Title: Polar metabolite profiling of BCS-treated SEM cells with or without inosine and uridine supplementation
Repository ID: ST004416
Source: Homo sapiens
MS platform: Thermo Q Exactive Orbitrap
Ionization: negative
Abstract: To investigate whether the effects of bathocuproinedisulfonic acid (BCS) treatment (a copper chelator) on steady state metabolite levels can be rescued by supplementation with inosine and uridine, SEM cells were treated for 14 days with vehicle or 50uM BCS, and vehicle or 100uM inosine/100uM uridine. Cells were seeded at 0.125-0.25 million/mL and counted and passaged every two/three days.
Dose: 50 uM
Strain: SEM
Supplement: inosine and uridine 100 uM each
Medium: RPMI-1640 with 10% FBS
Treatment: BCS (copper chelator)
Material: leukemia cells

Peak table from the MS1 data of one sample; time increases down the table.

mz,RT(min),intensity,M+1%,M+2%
129.040,9.85,1.4e5,-,-
407.063,9.85,1.3e5,-,-
406.043,9.85,1.2e5,-,-
184.980,9.85,1.2e5,-,-
367.040,9.85,1.2e5,-,-
417.067,9.85,1.2e5,-,-
85.004,9.85,1.2e5,-,-
451.073,9.85,1.1e5,-,-
248.973,9.85,1.0e5,-,-
555.065,9.85,9.6e4,-,-
363.056,9.85,8.9e4,-,-
188.021,9.85,8.8e4,-,-
153.994,9.85,8.5e4,-,-
445.053,9.87,2.3e5,-,-
141.021,9.87,2.3e5,-,-
279.072,9.87,2.0e5,-,-
172.959,9.87,1.4e5,-,-
579.102,9.87,1.4e5,-,-
350.975,9.87,1.3e5,-,-
229.036,9.87,1.3e5,-,-
359.006,9.87,1.3e5,-,-
397.079,9.87,1.1e5,-,-
193.008,9.87,9.4e4,-,-
215.033,9.87,9.1e4,-,-
155.000,9.89,8.9e5,-,-
303.036,9.89,7.1e5,-,-
463.072,9.89,1.5e5,-,-
297.883,9.89,1.3e5,-,-
115.078,9.89,1.3e5,-,-
365.036,9.91,1.3e6,17,-
78.959,9.91,4.0e5,-,-
467.084,9.91,3.5e5,-,-
521.058,9.91,3.1e5,-,-
461.057,9.91,2.6e5,-,-
564.964,9.91,2.2e5,-,-
259.046,9.91,2.0e5,-,-
347.002,9.91,1.9e5,-,-
295.885,9.91,1.8e5,-,-
373.022,9.91,1.7e5,-,-
201.039,9.91,1.4e5,-,-
208.987,9.91,1.1e5,-,-
391.088,9.91,1.1e5,-,-
343.008,9.91,9.4e4,-,-
231.015,9.91,9.2e4,-,-
520.062,9.91,8.2e4,-,-
539.069,9.93,4.1e5,-,-
409.032,9.93,2.5e5,-,-
481.064,9.93,2.2e5,-,-
395.063,9.93,2.2e5,-,-
157.016,9.93,2.0e5,-,-
509.059,9.93,1.4e5,-,-
462.059,9.93,1.4e5,-,-
507.043,9.93,1.3e5,-,-
108.005,9.93,1.3e5,-,-
307.031,9.93,1.2e5,-,-
321.046,9.95,1.3e6,13,-
537.053,9.95,4.9e5,-,-
389.017,9.95,4.6e5,-,-
125.026,9.95,2.1e5,-,-
326.973,9.95,1.3e5,-,-
148.995,9.95,1.2e5,-,-
394.068,9.95,5.4e4,-,-
323.062,9.97,1.5e6,16,-
289.033,9.97,6.3e5,-,-
427.042,9.97,2.7e5,-,-
257.030,9.97,2.1e5,-,-
155.000,9.99,6.9e5,-,-
174.014,9.99,2.9e5,-,-
249.062,9.99,2.6e5,-,-
326.188,9.99,1.8e5,-,-
388.020,9.99,1.4e5,-,-
426.981,9.99,1.4e5,-,-
536.056,9.99,1.2e5,-,-
459.000,10.01,6.6e5,-,-
531.083,10.01,1.7e5,-,-
227.202,10.01,1.4e5,-,-
535.036,10.01,8.9e4,-,-
310.988,10.03,3.0e5,-,-
480.982,10.03,2.3e5,-,-
497.055,10.03,2.2e5,-,-
111.021,10.03,1.1e5,-,-
155.000,10.05,7.6e5,-,-
217.036,10.05,6.7e5,-,-
218.024,10.05,2.1e5,-,-
452.992,10.07,4.8e5,26,-
439.022,10.07,1.4e5,-,-
307.048,10.08,1.1e6,-,-
207.025,10.08,6.9e5,-,-
135.022,10.08,6.8e5,-,-
71.014,10.08,6.4e5,-,-
261.025,10.08,6.0e5,-,-
143.000,10.08,5.1e5,-,-
239.004,10.08,2.2e5,-,-
86.001,10.08,2.1e5,-,-
129.032,10.08,2.0e5,-,-
308.981,10.08,1.8e5,-,-
72.993,10.10,1.2e6,-,-
534.969,10.10,1.2e6,23,-
157.013,10.10,1.2e6,-,-
105.758,10.10,5.0e5,-,-
648.008,10.10,4.5e5,-,-
422.792,10.10,4.0e5,-,-
602.987,10.10,4.0e5,-,-
306.051,10.10,3.8e5,-,-
795.055,10.10,3.7e5,-,-
96.960,10.10,3.6e5,-,-
290.007,10.10,2.7e5,-,-
438.982,10.12,1.6e6,20,-
228.997,10.12,1.5e6,-,-
279.052,10.12,1.0e6,-,-
282.020,10.12,9.2e5,32,-
332.062,10.12,7.6e5,-,-
423.253,10.12,4.4e5,-,-
273.025,10.12,3.5e5,-,-
322.980,10.12,2.0e5,-,-
213.041,10.12,1.3e5,-,-
105.509,10.12,1.2e5,-,-
244.971,10.12,1.2e5,-,-
438.021,10.14,5.4e5,-,-
713.504,10.14,2.1e5,-,-
74.001,10.14,1.8e5,-,-
647.005,10.16,1.4e6,-,-
135.041,10.16,6.1e5,-,-
89.006,10.16,3.3e5,-,-
207.093,10.16,3.0e5,-,-
437.005,10.16,2.6e5,-,-
101.003,10.16,1.8e5,-,-
407.083,10.16,1.8e5,-,-
265.056,10.16,1.2e5,-,-
71.014,10.18,6.3e5,-,-
207.026,10.18,5.8e5,-,-
135.044,10.18,4.1e5,-,-
427.027,10.18,2.9e5,-,-
101.005,10.18,2.0e5,-,-
422.998,10.20,1.4e6,-,-
367.486,10.20,5.5e5,45,-
88.986,10.20,2.7e5,-,-
135.052,10.20,1.4e5,-,-
289.115,10.22,2.8e5,-,-
195.052,10.24,4.6e5,-,-
423.260,10.24,3.7e5,-,-
135.048,10.24,3.7e5,-,-
278.056,10.24,2.9e5,-,-
423.069,10.24,2.9e5,-,-
135.012,10.24,2.6e5,-,-
228.984,10.24,2.4e5,-,-
207.096,10.24,2.2e5,-,-
965.993,10.24,1.3e5,-,-
139.005,10.24,1.2e5,-,-
135.071,10.26,9.6e5,-,-
135.040,10.26,6.3e5,-,-
311.062,10.26,3.4e5,-,-
112.005,10.26,1.7e5,-,-
109.042,10.26,1.5e5,-,-
417.041,10.26,1.5e5,-,-
291.036,10.26,1.4e5,-,-
197.003,10.26,1.3e5,-,-
402.995,10.28,1.5e6,14,-
78.959,10.28,5.2e5,-,-
74.025,10.28,1.5e5,-,-
350.976,10.28,1.2e5,-,-
264.473,10.30,6.0e5,-,-
134.049,10.30,5.8e5,-,-
71.014,10.30,4.5e5,-,-
483.043,10.30,3.0e5,-,-
545.968,10.30,3.0e5,-,-
394.015,10.30,1.9e5,-,-
198.987,10.30,1.3e5,-,-
96.009,10.30,1.3e5,-,-
135.051,10.30,1.2e5,-,-
392.903,10.32,3.9e5,-,-
587.979,10.32,2.5e5,-,-
757.968,10.32,2.5e5,-,-
170.011,10.32,1.9e5,-,-
275.013,10.32,1.7e5,-,-
409.031,10.32,1.5e5,-,-
189.022,10.34,3.2e5,-,-
177.041,10.34,1.4e5,-,-
185.113,10.34,1.1e5,-,-
227.202,10.34,1.1e5,-,-
130.016,10.34,9.5e4,-,-
319.044,10.36,4.2e5,-,-
362.052,10.36,2.0e5,-,-
188.983,10.36,1.9e5,-,-
115.078,10.36,1.1e5,-,-
157.088,10.36,9.4e4,-,-
309.046,10.38,1.3e6,14,-
241.012,10.38,5.3e5,26,-
71.014,10.38,4.3e5,-,-
131.036,10.38,1.6e5,-,-
297.153,10.38,1.4e5,-,-
85.004,10.38,1.3e5,-,-
368.966,10.38,1.1e5,-,-
117.021,10.39,1.4e6,8,-
99.009,10.39,1.4e6,-,-
365.043,10.39,2.4e5,-,-
116.037,10.39,1.6e5,-,-
346.056,10.39,1.6e5,-,-
146.019,10.39,8.9e4,-,-
164.029,10.41,2.1e5,-,-
